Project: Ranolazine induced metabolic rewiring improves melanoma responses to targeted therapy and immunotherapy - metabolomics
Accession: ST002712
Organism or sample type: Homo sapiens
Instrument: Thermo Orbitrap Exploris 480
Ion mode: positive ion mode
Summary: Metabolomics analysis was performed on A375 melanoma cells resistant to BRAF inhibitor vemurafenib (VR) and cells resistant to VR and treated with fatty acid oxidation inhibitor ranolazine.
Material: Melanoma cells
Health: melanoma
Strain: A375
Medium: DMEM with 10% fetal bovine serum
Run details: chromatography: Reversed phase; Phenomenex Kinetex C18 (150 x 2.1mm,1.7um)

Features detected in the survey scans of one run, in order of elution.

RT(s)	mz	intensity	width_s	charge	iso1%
106	231.170	1.9e5	1	-	-
106	227.409	1.5e5	8	-	-
106	305.022	1.3e5	1	-	-
106	348.070	1.2e5	2	-	-
106	607.323	1.2e5	1	-	-
106	130.065	1.1e5	1	-	-
106	170.060	1.1e5	1	-	-
106	294.993	9.9e4	1	-	-
106	121.966	5.8e4	3	-	-
106	420.546	5.5e4	2	-	-
107	300.202	5.6e5	1	-	-
107	283.175	3.4e5	2	-	-
107	305.157	2.7e5	2	-	-
107	111.968	1.2e5	62	-	-
107	203.091	8.6e4	1	-	-
107	263.139	6.6e4	2	-	-
107	99.081	1.7e5	3	-	-
107	319.136	9.7e4	1	-	-
107	314.181	9.6e4	1	-	-
107	155.070	9.4e4	38	-	-
107	295.129	7.9e4	1	-	-
107	113.030	5.8e4	8	-	-
107	344.228	9.9e5	1	1	13
107	157.084	5.5e5	2	-	-
107	327.201	3.3e5	1	-	-
107	349.183	2.3e5	1	-	-
107	180.102	2.0e5	1	-	-
107	229.137	1.3e5	2	-	-
107	145.986	5.0e4	3	-	-
107	135.102	5.0e5	2	-	-
107	227.089	1.6e5	2	-	-
107	358.207	1.4e5	1	-	-
107	211.094	5.0e4	1	-	-
108	388.254	6.6e5	1	1	16
108	245.186	4.6e5	1	-	-
108	272.186	2.1e5	1	-	-
108	691.028	1.6e5	1	-	-
108	371.228	1.4e5	1	-	-
108	393.209	1.3e5	1	-	-
108	691.697	1.0e5	1	-	-
108	201.110	9.9e4	2	-	-
108	209.138	8.7e4	1	-	-
108	631.951	5.8e4	1	-	-
108	227.175	5.4e4	3	-	-
108	631.750	5.2e4	1	-	-
108	432.280	4.8e5	1	1	17
108	130.159	4.1e5	2	-	-
108	219.113	3.9e5	1	-	-
108	402.233	1.4e5	1	-	-
108	225.110	1.1e5	4	-	-
108	415.254	1.0e5	1	-	-
108	141.995	8.2e4	56	-	-
108	254.102	7.1e4	2	-	-
108	876.451	7.1e4	1	-	-
108	299.146	6.5e4	2	-	-
108	304.212	6.1e4	1	-	-
108	119.029	6.0e4	29	-	-
108	476.307	3.3e5	1	1	20
108	84.081	3.2e5	33	-	-
108	190.090	2.3e5	1	-	-
108	289.162	2.2e5	2	-	-
108	210.135	2.0e5	1	-	-
108	202.086	1.9e5	1	-	-
108	279.170	1.4e5	1	-	-
108	451.831	1.4e5	2	3	102
108	192.069	1.3e5	1	-	-
108	446.260	8.2e4	1	-	-
108	129.055	6.3e4	7	-	-
108	184.170	4.8e4	1	-	-
109	335.106	6.0e5	2	1	17
109	293.100	5.1e5	1	1	14
109	257.099	3.7e5	2	-	-
109	165.076	1.5e5	1	-	-
109	217.107	1.3e5	2	-	-
109	267.180	9.4e4	2	-	-
109	174.113	6.6e4	12	-	-
109	172.006	6.2e4	16	-	-
109	490.286	5.1e4	1	-	-
109	288.144	5.0e4	1	-	-
109	284.170	5.0e4	2	-	-
109	520.333	2.2e5	1	1	26
109	564.359	1.6e5	2	-	-
109	608.386	1.1e5	1	-	-
109	190.107	9.6e4	1	-	-
109	886.449	9.3e4	1	-	-
109	318.228	8.4e4	1	-	-
109	179.128	7.0e4	1	-	-
109	173.081	6.7e4	11	-	-
109	114.091	3.1e5	2	-	-
109	141.091	1.9e5	83	-	-
109	263.098	1.3e5	2	-	-
109	160.170	1.1e5	1	-	-
109	358.244	9.1e4	1	-	-
109	183.988	7.7e4	12	-	-
109	195.088	7.7e4	1	-	-
109	159.121	7.3e4	76	-	-
109	314.217	7.3e4	1	-	-
109	155.993	7.2e4	6	-	-
109	139.075	7.2e4	22	-	-
109	459.257	2.4e5	2	1	20
